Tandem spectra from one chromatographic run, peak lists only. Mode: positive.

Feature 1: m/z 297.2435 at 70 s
257.244 100
235.073 51
183.093 46
167.074 45
282.286 45
184.100 42
214.921 42
183.065 42
256.185 42
123.042 39
202.972 38
243.012 37
85.034 36
143.115 36
146.974 35
187.067 33
158.924 29
171.039 29
257.847 29
258.251 28
153.970 27
229.079 27

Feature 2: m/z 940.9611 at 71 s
599.533 100
462.954 92
395.488 86
233.091 82
450.986 82
636.904 79
687.312 79
268.955 78
193.086 77
618.733 75
250.918 74
638.990 74
754.506 74
411.014 73
339.935 71
694.327 69
827.849 67
509.135 64
940.974 55
318.836 53
525.963 52
780.130 48

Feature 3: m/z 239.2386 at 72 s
156.076 100
85.099 91
97.031 82
147.043 77
199.975 73
163.072 71
133.103 67
204.150 66
232.984 61
235.995 59
153.972 58
192.907 58
89.062 57
105.035 57
181.078 56
222.221 49
117.091 44
183.041 44
221.009 44
217.100 39
219.243 24

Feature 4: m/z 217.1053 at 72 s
217.104 100
117.906 61
132.008 60
105.035 59
165.097 53
158.064 48
209.056 48
176.958 47
214.991 45
104.040 43
99.045 42
115.001 41
175.028 41
171.028 40
174.965 39
207.061 38
199.092 38
201.147 38
143.990 37
153.094 37
135.078 36
179.061 36

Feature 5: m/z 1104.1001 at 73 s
183.100 100
184.102 36
607.929 13
758.349 13
1005.992 12
451.921 12
1068.844 12
579.983 11
863.008 11
943.995 11
924.769 10
378.072 10
586.959 10
1007.937 10
181.075 10
820.342 10
988.119 10
946.011 9
1007.432 9
566.830 9
143.110 8
827.941 8

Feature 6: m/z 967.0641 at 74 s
922.007 100
923.023 42
922.980 34
563.966 25
657.965 23
818.917 23
188.012 21
337.901 21
468.094 20
321.935 19
451.481 19
736.617 19
869.862 19
924.020 18
565.964 17
602.069 17
634.616 17
236.956 16
920.380 16
229.911 16
622.938 16
789.972 16

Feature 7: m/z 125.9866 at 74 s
84.961 100
124.051 88
116.977 78
107.087 45
106.017 43
110.973 38
108.988 37
107.005 33
109.025 33
109.100 32
125.985 18

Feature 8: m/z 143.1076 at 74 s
84.959 100
143.109 64
114.932 41
125.096 40
107.087 39
97.972 38
85.064 36
125.987 34
124.966 33
127.960 33
84.012 31
115.963 22
126.014 8

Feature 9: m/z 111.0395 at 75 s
100.014 100
79.016 97
97.028 95
111.040 57
99.018 56
82.015 55
90.005 53
87.002 50
96.011 49
88.022 47
97.011 45
91.033 34
98.008 33
80.923 21
101.897 21
90.030 20
92.029 18
78.107 12

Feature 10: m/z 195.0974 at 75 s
136.075 100
153.016 63
148.973 53
150.989 53
115.078 52
138.065 52
133.083 50
149.961 47
155.009 45
183.060 45
153.048 44
97.990 40
92.965 35
181.107 34
179.907 32
124.139 32
113.947 29

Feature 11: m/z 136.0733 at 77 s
136.074 100
118.946 42
134.037 26
104.028 25
126.047 22
131.006 20
97.986 19
113.959 13

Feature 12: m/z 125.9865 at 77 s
84.959 100
115.029 39
99.082 31
81.068 30
95.022 30
98.063 27

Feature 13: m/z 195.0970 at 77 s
136.072 100
195.095 99
153.045 38
138.063 37
151.094 33
144.040 31
151.111 29
135.053 27
133.087 25
140.954 19
150.991 18

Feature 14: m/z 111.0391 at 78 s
88.004 100
97.029 80
100.013 63
102.032 57
99.928 50
87.004 50
88.020 49
97.009 44
97.970 42
79.015 40
101.009 37
83.066 12

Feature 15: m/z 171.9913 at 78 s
143.997 100
150.016 63
151.053 46
114.095 45
134.941 45
125.989 44
134.977 40
165.993 40
155.108 39
162.010 39
132.002 38
88.953 36
101.059 36
88.013 34
130.051 33
153.050 31
148.973 30
110.098 28
130.965 25
148.069 11

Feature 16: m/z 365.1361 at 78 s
365.133 100
265.172 73
290.087 61
230.026 59
251.142 44
318.179 44
147.041 43
315.183 43
277.084 42
335.094 42
225.096 41
315.077 41
254.096 41
329.117 40
249.118 38
339.880 38
305.172 35
228.035 34
205.053 33
320.145 32
213.041 31
219.892 31

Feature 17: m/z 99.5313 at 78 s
79.020 100
93.004 63
88.024 56
97.030 56
87.003 55
97.011 50
82.010 46
80.991 42
97.084 14
97.047 11

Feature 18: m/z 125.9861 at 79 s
84.958 100
115.039 69
102.971 55
121.039 46
125.989 43
97.988 40
109.025 35
93.956 31
110.977 31

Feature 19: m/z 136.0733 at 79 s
136.072 100
115.046 47
116.973 38
102.062 28

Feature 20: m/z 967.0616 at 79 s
922.011 100
923.017 96
789.996 60
401.021 42
259.961 40
815.487 40
498.028 34
565.959 33
325.933 31
736.704 30
249.926 30
657.495 30
742.734 29
678.954 28
833.591 28
541.958 26
596.652 26
655.981 25
941.983 25
927.876 25
395.374 24
893.934 24

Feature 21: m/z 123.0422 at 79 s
100.034 100
88.023 80
79.019 41
102.032 32
106.014 28
120.034 27
89.050 11
82.021 9
100.139 7
101.051 5

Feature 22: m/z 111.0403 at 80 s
97.031 100
111.044 96
79.015 68
78.003 61
99.928 54
88.019 32

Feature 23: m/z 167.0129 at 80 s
125.988 100
84.961 61
148.110 36
152.099 34
148.132 30
97.990 30
144.985 30
102.969 28
84.974 27
143.994 25
121.076 21
148.071 19
151.089 17
150.095 9

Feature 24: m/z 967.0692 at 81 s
922.013 100
321.917 35
923.003 32
763.081 27
272.915 26
182.825 25
451.481 24
573.645 24
295.146 22
546.117 22
790.998 20
924.011 18
649.990 18
669.007 18
921.268 18
421.053 18
605.145 18
567.465 17
648.909 17
927.525 17
565.948 17
677.957 16

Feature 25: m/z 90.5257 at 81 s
88.023 100
79.019 44
88.045 24
88.078 14
82.948 13

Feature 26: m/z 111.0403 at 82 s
101.031 100
91.018 99
111.038 88
79.015 84
88.021 82
97.025 75
99.011 75
88.004 71

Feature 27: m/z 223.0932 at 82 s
159.969 100
182.982 87
166.088 77
123.013 61
141.961 61
180.131 58
179.125 53
195.050 50
121.087 46
156.071 46
196.992 45
177.099 44
185.150 43
161.089 42
183.102 42
149.097 41
144.002 39
167.013 39
200.978 39
130.999 38
113.966 36
200.923 36

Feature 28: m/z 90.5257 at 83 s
79.018 100
88.022 57
87.002 17
84.987 17
76.966 16
79.109 3

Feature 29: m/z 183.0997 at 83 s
183.100 100
159.971 51
141.957 25
97.969 18
173.036 12
116.000 11
114.089 10
155.069 10
162.010 10
123.082 9
140.966 9
177.977 9
179.976 9
99.047 9
101.994 9
113.963 9
140.994 9
179.008 9
117.980 9
125.061 8
144.004 8
161.971 8

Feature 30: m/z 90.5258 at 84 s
88.024 100
79.018 58
88.006 43
79.043 8

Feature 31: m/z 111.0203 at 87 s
99.011 100
97.025 58
91.030 55
109.019 54
100.012 48
106.013 48
82.021 43
79.017 42
102.036 42
78.997 41
90.967 39
111.021 39
101.105 29
108.845 21
99.110 18

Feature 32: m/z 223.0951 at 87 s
223.097 100
159.974 36
121.146 35
177.104 35
195.013 33
82.028 32
194.089 31
141.959 29
202.148 29
150.100 29
167.092 28
163.007 27
165.056 26
209.082 25
181.129 25
199.070 25
134.945 24
177.006 24
190.098 24
178.064 22
205.076 22
176.972 20

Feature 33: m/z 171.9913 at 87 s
132.002 100
114.095 73
84.957 58
155.107 57
125.991 55
101.061 40
109.102 40
143.996 39
132.036 38
130.008 37
88.017 35
109.961 35
169.017 35
156.032 33
131.006 32
150.016 32
160.060 31
162.012 30
131.166 29
169.986 29
153.085 28
112.013 27

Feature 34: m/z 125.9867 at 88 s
84.960 100
109.030 21
115.032 20
93.985 19
97.066 18
110.975 18
97.099 17
111.996 17
108.965 16
95.016 16
97.993 16
84.943 15
108.992 14

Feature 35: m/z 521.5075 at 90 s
498.489 100
498.996 52
507.496 52
509.000 38
504.193 35
297.146 33
444.468 33
504.730 33
489.462 31
347.977 29
518.994 28
341.937 27
387.479 27
507.989 27
490.003 25
397.470 25
323.233 24
201.009 24
395.472 24
461.021 23
321.928 22
267.029 22

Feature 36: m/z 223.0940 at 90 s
182.985 100
223.097 90
159.968 72
190.229 69
166.093 62
182.067 60
136.114 57
179.112 56
134.949 53
165.089 49
183.051 49
196.989 49
165.051 44
120.077 43
141.955 43
123.124 41
181.083 40
198.960 38
155.974 34
202.012 33
127.075 30
185.109 24

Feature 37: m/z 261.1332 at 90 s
193.001 100
127.142 61
157.997 57
201.128 54
85.049 46
214.056 45
195.083 41
131.004 40
183.097 39
177.950 38
86.100 36
231.047 34
235.082 25
199.058 13
143.122 12

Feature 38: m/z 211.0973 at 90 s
125.987 100
153.050 42
159.034 42
185.020 40
153.090 37
149.065 36
130.967 34
174.058 34
171.098 33
176.980 32
202.040 32
106.035 30
132.004 30
148.044 29
151.033 27
133.989 27
136.075 26
84.959 25
152.976 24
162.042 16
163.935 9

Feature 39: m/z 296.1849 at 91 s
183.100 100
257.247 57
244.133 31
135.113 28
247.087 26
141.979 25
117.958 24
224.112 22
277.906 22
220.873 22
239.254 22
241.976 22
252.124 21
257.036 21
274.057 21
237.211 20
275.271 20
237.064 19
240.959 19
240.996 19
252.908 19
275.050 18

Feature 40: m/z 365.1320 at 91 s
365.137 100
205.092 48
323.154 32
183.100 30
303.107 29
189.070 29
233.109 28
302.107 27
161.036 25
363.229 25
320.982 25
334.176 25
347.873 25
188.072 24
208.099 23
160.009 23
196.121 22
101.946 21
124.995 21
326.986 21
283.216 21
229.079 20

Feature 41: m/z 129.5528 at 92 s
113.075 100
110.977 83
109.042 76
116.973 54
118.047 25
84.959 15

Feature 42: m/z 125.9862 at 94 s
84.956 100
81.034 24
103.024 23
106.033 23
125.987 23
110.975 17
115.031 16
109.028 16
112.028 15
116.973 13

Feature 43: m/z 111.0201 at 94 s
102.032 100
88.030 96
97.030 79
91.051 78
91.030 76
88.007 75
108.998 32
98.950 21

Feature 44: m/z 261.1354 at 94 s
183.101 100
222.061 54
241.046 53
130.056 42
186.112 40
192.076 37
161.013 36
221.066 35
131.011 32
220.992 32
225.138 31
132.102 31
195.962 30
153.129 29
200.871 29
219.987 29
242.156 28
151.011 27
151.080 27
142.979 26
195.083 26
245.123 25

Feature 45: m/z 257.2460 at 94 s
257.249 100
113.096 61
241.039 59
217.021 57
95.091 56
251.104 53
103.070 51
157.055 46
241.154 45
184.074 37
197.034 37
239.232 37
153.031 35
216.059 35
243.959 35
143.997 34
144.064 33
234.067 27
229.079 21
239.124 8

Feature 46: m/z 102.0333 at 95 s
88.023 100
79.018 80
97.030 49
84.959 26
91.029 12
100.033 9
102.030 8
89.022 8
87.933 7
88.108 4
90.980 3
99.863 2

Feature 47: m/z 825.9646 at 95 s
825.968 100
693.953 29
357.889 21
562.918 16
245.888 16
207.921 15
370.966 15
326.878 14
524.951 14
360.885 13
582.906 13
337.894 12
581.941 12
471.204 12
610.081 12
297.960 12
348.977 11
243.900 11
822.025 11
694.002 11
537.026 10
249.901 10

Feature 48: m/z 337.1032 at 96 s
337.103 100
107.964 42
205.097 39
223.093 39
233.112 34
185.079 33
271.094 30
167.090 28
180.043 28
251.069 28
159.004 27
274.156 24
309.173 23
313.207 17
271.868 16
313.035 16
318.943 16
190.963 15
315.879 13
256.102 9
277.210 9
318.019 8

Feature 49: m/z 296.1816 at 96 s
183.100 100
257.244 32
239.241 24
164.048 23
294.209 23
271.084 22
239.118 21
270.118 20
255.071 19
184.103 19
217.106 19
231.023 19
132.079 18
261.024 18
186.873 18
182.089 17
238.110 17
202.986 17
250.947 16
257.049 16
249.895 16
255.221 14

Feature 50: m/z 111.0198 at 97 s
99.016 100
88.004 95
109.036 94
87.008 84
107.005 83
99.952 49
106.015 25
100.010 19

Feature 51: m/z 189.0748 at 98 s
189.073 100
144.082 47
146.059 45
118.961 34
170.069 32
134.937 29
141.957 29
144.050 29
166.979 29
178.053 28
97.994 28
143.072 27
143.105 27
162.054 26
127.978 25
118.067 23
164.969 23
123.969 22
125.989 22
162.004 22
109.100 22
139.089 22

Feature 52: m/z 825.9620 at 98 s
825.966 100
693.934 27
264.894 21
581.917 19
319.932 19
581.950 18
275.906 17
272.019 16
332.095 16
822.031 16
711.959 16
231.919 15
265.908 15
253.919 15
693.971 15
742.891 15
375.915 14
644.557 14
525.923 14
581.629 14
262.896 14
469.917 14

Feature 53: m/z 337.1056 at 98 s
337.105 100
183.097 33
157.085 25
262.067 22
143.108 21
260.989 20
164.920 20
163.001 19
294.216 18
335.196 18
251.985 18
335.221 17
215.000 16
311.203 16
289.044 15
321.143 13
268.068 11
312.922 10
213.049 5
173.104 2

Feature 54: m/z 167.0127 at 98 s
125.990 100
143.998 76
132.008 55
148.973 50
126.016 50
157.050 50
162.007 41
163.014 41
95.047 39
126.987 39
102.972 37
120.080 37
155.046 37
149.097 36
142.965 34
84.956 33
148.018 30
110.113 29
149.007 29
132.998 20
167.013 20
130.965 14

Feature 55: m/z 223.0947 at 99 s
223.092 100
204.074 36
179.037 31
183.065 29
200.138 27
210.143 26
115.997 25
176.118 25
203.094 25
181.083 24
100.895 24
183.101 24
218.093 23
95.049 23
205.090 21
142.969 20
205.064 20
213.047 18
183.968 18
219.093 17
137.056 15
113.968 14

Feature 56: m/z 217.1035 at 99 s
217.105 100
83.084 43
204.051 40
144.002 39
101.027 36
154.027 36
183.103 36
205.946 35
173.112 35
84.961 34
184.117 34
133.097 34
177.987 32
187.083 30
188.132 30
197.008 30
213.968 27
177.125 27
88.951 23
75.060 4
103.032 4

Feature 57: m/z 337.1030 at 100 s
158.976 100
158.042 95
277.183 92
249.036 86
322.328 77
313.024 75
335.181 75
133.103 69
290.056 63
274.872 62
251.088 57
309.180 57
314.780 57
315.031 57
315.907 57
224.008 52
232.095 52
257.027 51
311.182 48
177.056 45
287.965 34
208.939 9

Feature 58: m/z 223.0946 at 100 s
223.095 100
153.097 47
189.133 44
212.060 41
81.072 39
141.955 38
181.078 33
166.995 32
198.133 30
198.918 30
175.922 30
158.914 28
159.966 26
116.893 25
158.969 25
188.146 24
137.997 23
161.008 23
205.138 22
165.092 20
207.030 12
126.976 9

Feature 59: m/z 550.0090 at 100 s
526.989 100
528.016 64
385.921 59
343.227 57
167.059 51
527.983 51
528.999 49
519.008 48
536.998 47
471.848 46
223.993 45
530.515 45
115.974 44
482.044 44
117.963 44
215.029 44
337.097 41
525.215 41
537.478 41
444.224 39
540.518 39
119.953 37

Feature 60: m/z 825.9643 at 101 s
825.968 100
337.895 27
263.908 26
565.982 17
416.065 17
247.938 16
299.924 16
227.930 15
252.924 14
321.932 14
358.903 14
350.764 14
467.911 14
523.037 14
583.940 14
175.986 13
471.913 13
245.893 13
376.947 13
346.950 13
618.897 13
618.971 13

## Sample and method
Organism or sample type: Homo sapiens
Instrument: maXis
This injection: material: hand skin swab; extract: ethanol-water (1:1); method: maXis Impact, ESI positive; time: 4 months after first collection (Time2)
Dataset: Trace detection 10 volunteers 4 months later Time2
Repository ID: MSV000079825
